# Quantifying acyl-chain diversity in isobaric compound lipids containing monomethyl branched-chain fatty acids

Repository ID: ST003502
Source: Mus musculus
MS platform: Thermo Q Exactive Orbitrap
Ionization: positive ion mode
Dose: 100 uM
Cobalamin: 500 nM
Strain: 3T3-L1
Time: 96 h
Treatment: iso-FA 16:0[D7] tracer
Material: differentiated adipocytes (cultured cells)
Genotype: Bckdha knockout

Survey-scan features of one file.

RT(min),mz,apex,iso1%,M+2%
20.62,560.4704,8.0e5,34,-
20.62,735.6605,5.2e5,53,17
20.62,860.6137,5.1e5,49,18
20.62,634.5398,5.0e5,-,-
20.62,1263.8306,4.2e5,75,42
20.62,530.5158,4.1e5,30,-
20.64,568.5656,2.3e6,39,8
20.64,796.6210,1.7e6,49,-
20.64,817.6418,1.4e6,51,-
20.64,532.4390,8.8e5,32,-
20.64,711.5970,7.1e5,42,-
20.64,570.5078,5.5e5,48,-
20.64,792.5514,5.4e5,-,-
20.64,537.3947,4.6e5,40,-
20.64,641.5836,4.5e5,34,-
20.65,834.5974,3.6e6,58,17
20.65,764.6403,6.4e5,59,25
20.65,732.5892,4.4e5,55,-
20.67,556.5310,3.2e6,37,7
20.67,736.6079,2.1e6,53,21
20.67,320.3171,1.5e6,20,-
20.67,732.5531,1.5e6,46,-
20.67,612.4974,9.6e5,36,-
20.67,741.5625,8.3e5,-,-
20.67,667.5992,5.7e5,42,13
20.67,465.3572,5.6e5,32,-
20.67,986.8009,4.4e5,53,21
20.68,770.5700,3.6e6,49,12
20.68,311.2574,1.3e6,22,-
20.68,676.5268,7.8e5,38,-
20.68,574.5414,5.3e5,35,-
20.70,724.5246,1.8e6,46,-
20.70,777.6124,1.2e6,52,15
20.70,619.5998,7.9e5,45,-
20.70,750.5402,7.2e5,41,-
20.70,422.3260,6.2e5,-,-
20.72,758.2213,2.9e6,73,57
20.72,650.5351,1.1e6,47,-
20.74,774.5404,2.4e6,44,-
20.74,740.5586,8.4e5,-,-
20.75,778.5740,3.0e6,54,-
20.75,784.5824,2.8e6,46,-
20.75,800.5553,6.2e5,55,-
20.75,761.5874,6.0e5,-,-
20.77,1540.1668,5.4e5,107,61
20.77,1562.1490,3.6e5,100,-
20.78,1550.2099,8.2e5,108,55
20.80,1576.2248,3.4e6,95,50
20.80,826.5707,1.3e6,62,28
20.80,797.6235,8.8e5,-,-
20.80,811.0980,5.0e5,-,-
20.80,1598.2064,4.8e5,109,72
20.80,878.5864,3.8e5,56,-
20.81,523.4716,8.0e5,32,-
20.81,563.4640,7.9e5,34,-
20.81,822.6348,6.6e5,53,-
20.81,285.2417,5.6e5,23,-
20.81,705.5582,5.0e5,31,-
20.83,660.5553,2.0e6,56,13
20.83,634.5395,1.7e6,46,15
20.83,563.6232,8.8e5,55,-
20.83,727.5979,7.3e5,53,-
20.83,558.5088,6.5e5,38,-
20.83,639.4949,5.0e5,43,-
20.83,617.5843,4.5e5,51,-
20.83,686.5719,3.8e5,47,-
20.84,567.4976,2.1e6,38,7
20.84,753.6129,2.0e6,60,19
20.84,665.5100,6.8e5,30,-
20.84,1558.1799,4.5e5,110,55
20.84,864.6479,3.7e5,46,-
20.84,613.5231,3.4e5,-,-
20.85,339.2888,3.2e6,20,-
20.85,605.4537,1.5e6,42,10
20.85,593.5129,1.1e6,52,12
20.85,732.5531,9.6e5,-,-
20.85,822.7509,8.0e5,65,-
20.85,1155.9700,6.3e5,78,33
20.85,850.7848,6.2e5,45,-
20.85,848.7693,5.3e5,81,-
20.85,640.5859,5.1e5,49,-
20.85,820.7371,4.7e5,-,-
20.85,626.5708,3.9e5,60,-
20.85,836.7697,3.3e5,-,-
20.87,638.5713,1.5e6,43,-
20.87,631.4694,1.0e6,38,11
20.87,666.6014,4.9e5,44,-
20.87,652.5869,3.8e5,31,-
20.87,1181.9867,3.7e5,84,35
20.87,668.6185,3.5e5,35,-
20.88,792.5506,2.0e6,49,14
20.88,761.6178,1.1e6,-,-
20.88,629.5498,6.2e5,37,-
20.88,726.5668,5.6e5,43,-
20.88,698.2542,3.7e5,54,38
20.88,979.7565,3.6e5,70,-
20.88,838.6312,3.3e5,50,-
20.90,781.6203,1.8e6,42,11
20.90,438.3480,6.2e5,-,-
20.90,679.4305,3.6e5,44,-
20.91,822.6594,1.7e6,47,31
20.91,740.5584,5.6e5,-,-
20.91,844.6402,5.3e5,51,-
20.93,760.5841,2.6e6,41,-
20.93,638.5351,1.7e6,46,18
20.93,732.5532,1.0e6,53,-
20.93,612.5194,8.4e5,-,-
20.93,786.5995,8.3e5,-,-
20.93,798.6364,6.1e5,45,-
20.93,758.5694,6.0e5,63,-
20.93,734.5675,5.5e5,-,-
20.93,848.7691,5.5e5,-,-
20.93,741.6113,5.2e5,42,-
20.93,767.6241,4.6e5,52,-
20.93,820.7380,4.3e5,66,-
20.93,766.6181,4.3e5,-,-
20.93,707.7020,3.9e5,46,-
20.93,716.5580,3.6e5,-,-
20.94,666.5664,5.3e5,44,16
20.94,643.4905,3.7e5,56,-
20.97,652.6710,1.0e6,42,10
20.98,551.5507,1.6e6,39,9
20.98,720.5536,8.1e5,46,12
20.98,776.6148,5.0e5,-,-
21.00,450.3573,3.4e6,-,-
21.00,566.5503,2.6e6,40,7
21.00,588.5323,1.2e6,39,9
21.00,636.5560,6.9e5,52,-
21.00,804.6319,4.2e5,49,-
21.01,768.5510,3.7e6,45,-
21.01,807.6349,2.2e6,53,14
21.01,796.6209,8.7e5,53,-
21.01,605.5499,8.4e5,43,-
21.01,790.5297,6.6e5,53,-
21.01,641.5114,4.8e5,43,-
21.01,778.5735,4.2e5,60,-
21.01,847.6893,3.8e5,45,-
21.01,1492.1314,3.5e5,79,49
21.03,435.3215,8.0e5,-,-
21.06,780.5899,1.8e6,51,-
21.06,756.6343,1.5e6,51,13
21.06,776.5563,8.7e5,51,-
21.07,778.6166,2.5e6,48,11
21.07,612.5921,1.4e6,45,-
21.07,738.6240,8.7e5,54,-
21.10,830.6481,9.5e5,53,17
21.10,761.6184,5.2e5,45,-
21.10,808.6664,3.7e5,58,-
21.11,803.5428,9.0e5,54,15
21.11,660.5560,5.9e5,45,-
21.12,665.5107,4.4e5,42,-
21.14,702.5665,5.7e5,46,16
21.14,574.5559,5.0e5,48,-
21.14,755.6649,4.9e5,43,-
21.14,592.5663,4.4e5,49,-
21.15,799.6695,1.9e6,51,13
21.15,607.5637,1.2e6,37,8
21.15,840.6472,7.3e5,52,15
21.15,798.6365,4.8e5,-,-
21.15,689.6414,4.3e5,45,-
21.15,675.6262,4.0e5,45,-
21.15,802.6307,3.6e5,-,-
21.17,661.6104,1.8e6,47,11
21.17,638.5346,1.7e6,43,-
21.17,832.2403,1.7e6,77,60
21.17,610.5397,1.3e6,40,-
21.17,659.5946,1.0e6,46,-
21.17,772.6209,7.7e5,45,-
21.17,821.6512,5.5e5,50,-
21.18,612.5193,4.3e5,-,-
21.18,773.6995,3.4e5,48,-
21.18,746.6048,3.3e5,55,-
21.20,745.6677,1.5e6,44,13
21.21,804.6325,9.4e5,51,17
21.21,750.6232,8.0e5,54,-
21.21,782.6497,5.2e5,52,-
21.21,603.4958,4.0e5,50,-
21.22,694.5974,3.6e6,43,-
21.22,722.6288,2.9e6,43,13
21.22,381.2994,2.5e6,23,4
21.22,673.4798,2.5e6,42,13
21.22,736.6444,2.1e6,47,11
21.22,780.5898,1.8e6,50,-
21.22,605.5838,1.6e6,34,9
21.22,666.5656,1.0e6,51,-
21.22,547.4716,7.6e5,41,-
21.22,802.5716,5.1e5,46,-
21.22,565.5908,5.0e5,42,-
21.22,598.5401,4.0e5,47,-
21.22,600.6281,3.6e5,40,-
21.22,521.4561,3.3e5,32,-
21.25,776.5557,1.6e6,53,-
21.25,768.5895,3.8e5,-,-
21.25,737.6178,3.4e5,-,-
21.27,712.6079,7.2e5,51,-
21.27,798.5385,5.8e5,48,-
21.27,467.3728,4.1e5,-,-
21.27,717.5633,3.3e5,54,-
21.28,748.6206,1.2e6,44,-
21.28,773.6533,5.4e5,-,-
21.33,600.5194,2.6e6,44,11
21.33,655.5689,2.3e6,22,6
21.33,668.5819,1.1e6,55,15
21.33,647.4646,6.7e5,50,14
21.33,792.6711,3.5e5,51,-
21.33,711.6314,3.3e5,36,-
21.34,738.6236,3.8e6,50,14
21.34,798.6002,1.8e6,49,17
21.34,743.5791,1.7e6,45,15
21.34,764.6391,1.5e6,52,-
21.34,766.6551,9.3e5,51,17
21.34,774.6339,8.5e5,50,20
21.34,696.6120,8.3e5,43,10
21.34,353.2680,7.6e5,22,-
21.34,769.5944,6.9e5,59,-
21.34,603.5219,6.6e5,40,-
21.34,355.2836,5.6e5,-,-
21.34,549.4877,5.1e5,47,-
21.34,683.5214,4.8e5,44,26
21.34,820.5821,4.2e5,56,-
21.34,797.6735,4.1e5,68,-
21.34,1287.8276,4.0e5,62,38
21.34,803.6350,4.0e5,-,-
21.34,808.7015,3.5e5,61,-
21.35,678.5661,2.3e6,46,-
21.35,282.2787,2.0e6,20,-
21.35,609.6040,1.1e6,-,-
21.35,820.7289,1.1e6,68,18
21.35,662.5716,6.5e5,35,21
21.35,465.3573,6.4e5,34,-
21.35,994.7162,4.9e5,63,-
21.35,309.3260,4.8e5,20,-
21.35,1265.8460,4.5e5,74,26
21.35,780.6703,4.2e5,55,-
21.37,624.6402,3.7e6,38,10
21.37,310.3099,1.7e6,24,-
21.37,824.6528,6.4e5,47,-
21.37,972.7343,5.8e5,62,-
21.37,281.2946,5.7e5,18,-
21.37,623.6191,5.3e5,-,-
21.37,636.5559,4.8e5,36,-
21.37,1130.1262,4.5e5,74,28
21.37,686.5711,4.5e5,49,25
21.37,757.5929,4.3e5,-,-
21.37,794.6854,3.8e5,47,24
21.37,667.5285,3.7e5,-,-
21.37,596.6097,3.7e5,-,-
21.38,1152.1083,2.2e6,81,33
21.38,799.6681,1.0e6,47,14
21.38,706.5980,4.8e5,52,-
21.40,558.5472,1.8e6,40,-
21.40,593.5838,1.8e6,37,6
21.40,584.5625,1.4e6,40,9
21.41,619.5998,3.6e6,41,10
21.41,730.5740,2.7e6,46,13
21.41,320.3172,1.3e6,29,-
21.41,640.5281,4.5e5,21,-
21.41,614.5137,4.1e5,41,-
21.41,704.5570,3.7e5,52,-
21.41,669.6154,3.6e5,37,-
21.41,789.6499,3.4e5,-,-
21.43,816.6474,1.4e6,55,-
21.43,752.5565,7.6e5,46,-
21.43,647.6304,4.0e5,49,25
21.44,735.6268,3.8e5,-,-
21.46,780.5897,5.0e5,49,-
21.47,790.6302,1.3e6,41,19
21.47,842.6629,5.7e5,62,21
21.47,794.7148,5.3e5,52,-
21.47,826.6680,4.4e5,50,-
21.47,946.7188,3.3e5,48,-
21.48,694.5981,7.7e5,48,-
21.48,671.5215,6.3e5,42,13
21.48,851.6389,5.8e5,52,-
21.50,429.2399,1.2e6,27,5
21.50,903.6543,5.0e5,52,21
21.51,647.5949,8.6e5,52,13
21.51,893.6243,3.4e5,58,40
21.53,906.2595,6.2e5,84,78
21.56,643.5268,3.7e6,47,-
21.56,633.4852,1.4e6,37,11
21.56,1186.0186,8.4e5,72,28
21.56,607.4698,7.3e5,37,10
21.56,1160.0033,5.2e5,79,33
21.56,666.6021,4.9e5,49,-
21.56,804.5877,4.6e5,55,-
21.56,1212.0341,4.3e5,96,49
21.56,651.5313,3.9e5,-,-
21.56,806.6862,3.4e5,42,-
21.56,981.7726,3.4e5,73,-
21.57,667.5268,3.8e6,45,10
21.57,782.6056,1.9e6,61,18
21.57,603.5346,1.4e6,46,10
21.57,663.4537,1.3e6,47,-
21.57,595.5294,1.2e6,37,10
21.57,626.5351,1.0e6,-,-
21.57,760.5846,9.7e5,53,29
21.57,750.5588,9.0e5,-,-
21.57,822.7541,8.7e5,-,-
21.57,808.6216,7.7e5,-,-
21.57,537.5356,7.2e5,35,-
21.57,690.6025,7.1e5,50,-
21.57,820.7361,6.8e5,49,-
21.57,645.5422,6.4e5,48,-
21.57,629.5499,5.7e5,42,-
21.57,789.6193,5.1e5,-,-
21.57,668.6174,4.3e5,-,-
21.57,569.5137,4.3e5,42,-
21.57,683.4991,4.1e5,36,64
21.57,732.5526,4.0e5,-,-
21.57,621.5456,3.4e5,53,-
21.59,451.3608,1.1e6,-,-
21.59,341.3046,1.0e6,21,-
21.59,614.5353,7.5e5,51,10
21.59,688.5870,5.8e5,43,-
21.62,728.5820,9.0e5,45,-
21.62,768.6347,7.0e5,59,-
21.62,311.2577,3.7e5,-,-
21.62,773.5905,3.6e5,-,-
21.64,810.6823,3.1e6,57,18
21.64,792.6711,1.8e6,49,-
21.64,630.6181,3.7e5,55,-
21.64,754.7276,3.6e5,47,21
21.66,640.5510,3.6e6,41,10
21.67,645.5062,7.0e5,37,10
21.67,669.5853,4.3e5,-,-
21.67,704.5825,4.3e5,58,-
21.69,531.4407,8.1e5,37,-
21.72,642.6387,1.2e6,41,9
21.73,835.6664,2.9e6,53,21
21.73,579.5822,1.6e6,41,11
21.73,680.7021,9.5e5,50,12
21.73,616.5639,5.1e5,49,-
21.75,576.5712,1.3e6,46,9
21.75,594.5817,9.9e5,42,-
21.75,604.6028,4.5e5,46,-
21.76,628.6025,2.5e6,52,11
21.76,766.6550,2.5e6,47,14
21.76,556.5310,4.4e5,36,-
21.78,646.6132,2.5e6,45,12
21.78,717.6728,1.6e6,48,17
21.78,703.6573,1.4e6,47,22
21.78,731.6885,1.2e6,49,9
21.78,745.7044,9.8e5,46,-
21.78,668.5956,9.8e5,53,-
21.78,682.5413,7.5e5,40,12
21.78,752.6385,6.4e5,56,-
21.78,660.6045,6.2e5,-,-
21.78,390.3595,4.8e5,21,-
21.78,675.6266,4.5e5,48,-
21.79,747.6832,1.3e6,51,16
21.79,591.6548,9.8e5,37,9
21.79,775.7138,3.4e5,49,-
21.82,640.6236,6.8e5,41,-
21.82,808.7019,5.9e5,60,-
21.82,547.4719,4.6e5,-,-
21.83,704.5819,6.9e5,46,-
21.83,980.2778,4.5e5,94,74
21.85,789.6840,5.8e5,50,-
21.85,773.6990,5.1e5,-,-
21.86,730.5980,7.6e5,48,-
21.88,602.5869,1.4e6,50,-
21.88,620.5972,1.2e6,46,-
21.88,832.6638,1.2e6,60,29
21.88,687.6258,1.2e6,52,-
21.88,642.5806,6.9e5,44,13
21.89,810.6806,8.3e5,49,-
21.89,792.6710,6.5e5,-,-
21.89,765.6475,4.0e5,-,-
21.91,736.6443,2.1e6,49,-
21.91,722.6292,1.7e6,53,-
21.91,701.5117,1.2e6,53,15
21.91,409.3307,8.7e5,29,-
21.91,707.5993,7.7e5,-,-
21.92,750.6597,1.8e6,55,11
21.92,764.6758,1.2e6,44,11
21.92,575.5023,5.2e5,43,-
21.93,738.6599,3.8e6,46,10
21.93,381.2994,3.5e6,27,-
21.93,383.3151,2.7e6,24,3
21.93,549.4875,2.4e6,35,5
21.93,740.6388,2.2e6,50,12
21.93,745.5944,1.1e6,51,16
21.93,1296.0557,8.9e5,79,51
21.93,467.3725,7.3e5,29,-
21.93,1049.7997,4.5e5,76,26
21.93,523.4715,4.4e5,30,-
21.93,793.6738,3.7e5,-,-
21.95,675.4957,3.2e6,43,15
21.95,801.6845,2.0e6,39,7
21.95,633.5061,1.7e6,43,-
21.95,823.6649,5.5e5,39,-
21.95,717.4811,5.1e5,39,33
21.95,727.5071,4.6e5,43,-
21.95,806.6868,3.5e5,59,-
21.98,766.6544,1.6e6,58,-
21.98,771.6096,7.6e5,52,16
21.99,794.6858,3.5e5,60,-
22.01,839.6731,4.2e5,-,-
22.02,675.6262,1.5e6,45,-
